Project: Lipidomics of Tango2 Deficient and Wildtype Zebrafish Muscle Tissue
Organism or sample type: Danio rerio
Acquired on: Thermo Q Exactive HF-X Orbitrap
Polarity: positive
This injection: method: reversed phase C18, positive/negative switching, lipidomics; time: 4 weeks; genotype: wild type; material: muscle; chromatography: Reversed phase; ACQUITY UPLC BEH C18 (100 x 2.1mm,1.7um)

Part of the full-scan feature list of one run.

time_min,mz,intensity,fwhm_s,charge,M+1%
16.20,875.715,3.0e6,88,-,-
16.20,904.746,2.8e6,48,-,-
16.22,941.854,2.2e7,16,-,-
16.22,894.757,2.1e7,76,-,-
16.22,760.586,1.4e7,59,1,39
16.22,806.571,9.0e6,32,1,53
16.22,890.725,5.1e6,52,1,72
16.22,878.732,4.4e6,111,-,-
16.22,1019.898,3.5e6,23,-,-
16.22,780.554,3.0e6,31,-,-
16.24,594.554,2.8e7,15,-,-
16.24,1013.853,1.0e7,8,1,70
16.24,699.630,6.6e6,19,1,47
16.24,735.630,5.9e6,9,1,57
16.24,1029.827,3.7e6,11,-,-
16.24,1031.836,3.3e6,7,-,-
16.26,605.586,1.0e7,7,1,43
16.26,880.749,6.2e6,32,-,-
16.26,834.601,4.3e6,32,-,-
16.29,1012.915,1.8e7,20,1,39
16.29,559.509,2.9e6,19,-,-
16.31,976.890,1.6e7,9,1,45
16.31,591.572,8.3e6,9,1,39
16.31,993.826,6.6e6,11,1,74
16.33,925.820,5.4e7,9,1,69
16.33,675.629,4.5e7,11,1,45
16.33,941.795,1.9e7,9,1,63
16.33,977.850,1.8e7,15,1,71
16.33,967.811,1.5e7,12,1,62
16.33,1002.904,1.1e7,12,1,60
16.33,910.854,6.2e6,7,1,39
16.33,1028.921,5.0e6,13,1,63
16.35,673.614,5.8e7,12,1,49
16.35,899.797,3.7e7,16,-,-
16.35,951.836,3.5e7,13,1,83
16.35,915.779,1.0e7,8,1,56
16.35,565.556,1.0e7,8,1,47
16.35,950.883,8.6e6,20,1,44
16.35,701.646,4.8e6,15,-,-
16.35,903.743,4.8e6,126,-,-
